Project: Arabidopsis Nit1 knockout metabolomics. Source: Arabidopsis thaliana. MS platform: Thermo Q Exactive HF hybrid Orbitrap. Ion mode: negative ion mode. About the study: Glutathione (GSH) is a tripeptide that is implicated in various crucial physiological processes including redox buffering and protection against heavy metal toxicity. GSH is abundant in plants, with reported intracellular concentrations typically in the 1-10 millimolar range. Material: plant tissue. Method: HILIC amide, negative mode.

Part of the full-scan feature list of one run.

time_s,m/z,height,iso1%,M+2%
597,184.985,7.3e5,-,-
597,359.040,6.9e5,-,-
597,147.029,5.9e5,-,-
597,305.045,5.5e5,-,-
597,261.073,5.4e5,-,-
597,293.019,4.5e5,-,-
597,259.013,4.3e5,-,-
597,135.029,3.1e5,-,-
597,263.008,3.0e5,-,-
597,304.982,2.8e5,-,-
597,179.055,2.8e5,-,-
597,89.023,2.7e5,-,-
597,314.865,2.6e5,-,-
597,207.051,2.6e5,-,-
598,517.141,3.3e5,20,-
599,259.022,5.5e5,8,-
599,418.043,7.9e5,20,-
599,164.934,4.6e5,13,13
600,272.959,4.1e6,25,26
600,114.988,3.1e6,14,14
600,130.983,1.8e6,2,13
600,324.105,5.6e5,21,13
600,386.940,4.4e5,39,35
600,302.136,3.6e6,13,2
600,284.125,5.1e5,14,-
600,100.932,4.9e5,-,-
600,165.939,3.6e5,16,42
601,306.939,4.0e6,24,26
601,112.984,3.4e5,-,-
601,148.968,3.3e5,13,10
601,182.929,6.8e5,13,43
601,211.953,4.0e5,16,-
603,425.081,2.5e5,15,-
603,130.983,5.4e5,-,-
604,213.883,3.5e5,-,-
604,214.880,7.8e5,-,-
604,101.023,7.1e5,-,-
604,241.899,6.3e5,-,-
604,243.899,5.2e5,-,-
604,240.902,4.4e5,-,-
604,187.860,3.7e5,-,-
605,96.968,1.0e6,-,-
605,112.984,4.5e5,-,-
606,133.013,3.6e6,-,-
606,165.040,3.4e6,6,1
606,195.050,1.3e6,7,1
606,611.146,1.2e6,24,11
606,209.030,5.2e5,6,8
606,132.029,4.5e5,5,-
606,221.030,4.5e5,8,-
606,275.041,3.8e5,13,-
606,149.045,3.5e5,8,-
606,254.015,3.4e5,10,-
606,115.002,2.9e5,-,-
606,305.045,2.8e5,12,-
606,261.073,2.6e5,-,-
610,132.029,3.3e5,-,-
612,115.002,2.9e5,6,-
612,191.019,1.2e6,-,-
612,112.984,4.9e5,-,-
613,184.985,4.8e5,-,-
614,112.985,4.3e5,-,-
617,132.029,3.1e5,-,-
617,241.899,1.2e6,-,-
617,243.899,8.0e5,-,-
617,245.895,3.0e5,-,-
618,240.902,7.2e5,-,-
619,101.023,8.0e5,-,-
619,192.958,7.3e5,14,13
621,96.959,3.8e5,-,-
621,191.946,1.1e6,3,-
622,178.948,4.0e5,3,-
622,208.936,2.3e6,-,-
622,321.904,7.7e5,-,-
622,434.872,3.4e5,9,-
622,304.914,1.3e6,-,-
622,146.961,5.7e5,-,-
622,338.894,4.4e5,-,-
622,197.889,3.0e5,-,-
625,112.984,4.5e5,-,-
626,101.023,8.0e5,-,-
626,146.961,4.7e5,-,-
626,133.013,2.9e5,-,-
628,112.984,4.7e5,2,-
631,96.968,6.8e5,-,-
633,160.841,3.1e5,-,-
634,101.023,7.8e5,-,-
635,112.984,4.6e5,-,-
635,162.838,2.8e5,-,-
637,133.013,3.2e5,-,-
637,213.883,6.3e5,-,-
637,172.829,2.7e5,-,-
638,168.835,3.2e5,-,-
639,112.984,4.6e5,-,-
641,189.857,1.7e6,3,16
641,197.852,1.4e6,7,48
641,195.855,1.1e6,-,-
641,101.023,7.9e5,-,-
641,170.832,5.2e5,-,-
641,141.867,2.8e5,-,-
642,187.860,2.6e6,-,-
642,240.902,1.2e6,-,-
642,201.847,2.7e5,-,-
642,215.880,3.0e5,-,-
644,133.013,4.0e5,-,-
645,101.023,7.8e5,-,-
646,112.984,5.3e5,2,-
650,91.002,1.8e6,-,-
651,96.968,6.8e5,-,-
653,133.013,4.9e5,-,-
655,112.984,5.2e5,2,-
659,191.019,1.9e6,7,2
659,133.013,8.0e5,5,-
659,224.908,4.8e5,-,-
661,101.023,7.3e5,-,-
662,112.984,5.3e5,2,-
668,112.984,5.0e5,-,-
669,146.938,3.4e5,-,-
671,133.013,5.5e5,-,-
672,101.023,8.4e5,-,-
672,112.984,5.2e5,-,-
672,224.871,3.9e5,-,-
672,132.867,2.5e5,-,-
673,222.874,4.7e5,-,-
674,91.002,1.7e6,-,-
677,132.867,2.7e5,-,-
678,112.984,5.2e5,-,-
681,146.938,3.7e5,-,-
682,112.984,5.3e5,-,-
686,101.023,6.5e5,-,-
686,146.938,3.9e5,3,-
689,133.013,4.6e5,-,-
690,112.984,5.6e5,-,-
690,132.867,2.8e5,-,-
691,96.968,6.3e5,-,-
694,96.968,6.1e5,-,-
694,101.023,8.5e5,-,-
694,112.984,5.6e5,-,-
696,146.938,4.5e5,-,-
697,112.984,5.5e5,2,-
697,190.928,5.0e5,-,-
697,103.919,2.9e5,-,-
697,132.867,2.7e5,-,-
697,152.978,2.6e5,-,-
697,239.904,1.1e6,2,-
697,178.977,7.3e5,-,-
697,212.884,6.4e5,-,-
697,206.972,5.4e5,-,-
697,256.955,2.5e5,-,-
701,180.973,1.0e6,-,-
702,195.905,2.3e6,-,-
702,101.023,8.3e5,-,-
702,103.919,2.8e5,-,-
703,133.013,4.6e5,-,-
705,154.973,2.9e5,-,-
706,216.877,3.0e6,-,-
707,133.013,4.6e5,-,-
709,146.938,3.8e5,-,-
709,112.984,5.7e5,-,-
709,170.883,4.2e5,-,-
709,133.013,5.1e5,-,-
710,101.023,6.7e5,-,-
710,132.867,3.0e5,-,-
711,101.023,7.8e5,-,-
712,186.897,3.1e5,-,-
712,103.919,2.8e5,-,-
712,213.916,2.6e5,-,-
713,242.900,3.3e5,-,-
714,91.002,1.8e6,-,-
716,101.023,7.1e5,-,-
716,103.919,2.6e5,-,-
718,133.013,5.5e5,-,-
718,132.867,3.1e5,-,-
718,122.893,2.9e5,-,-
719,101.023,7.8e5,-,-
719,112.984,5.1e5,-,-
721,103.919,2.7e5,-,-
722,168.886,1.3e6,-,-
723,133.013,5.9e5,-,-
723,132.867,3.1e5,-,-
723,112.985,5.0e5,-,-
724,112.984,5.7e5,-,-
726,101.023,6.5e5,-,-
727,132.867,2.8e5,-,-
734,96.968,4.0e5,-,-
734,132.867,2.8e5,-,-
734,101.023,7.3e5,-,-
736,133.013,6.2e5,-,-
736,112.984,5.8e5,-,-
738,96.968,3.5e5,-,-
740,112.984,4.9e5,-,-
741,96.968,3.8e5,-,-
742,112.984,5.5e5,-,-
743,101.023,7.0e5,-,-
743,133.013,6.2e5,7,-
743,132.867,2.6e5,-,-
744,96.968,3.5e5,-,-
747,101.023,7.1e5,-,-
748,132.867,2.6e5,-,-
749,91.002,1.8e6,-,-
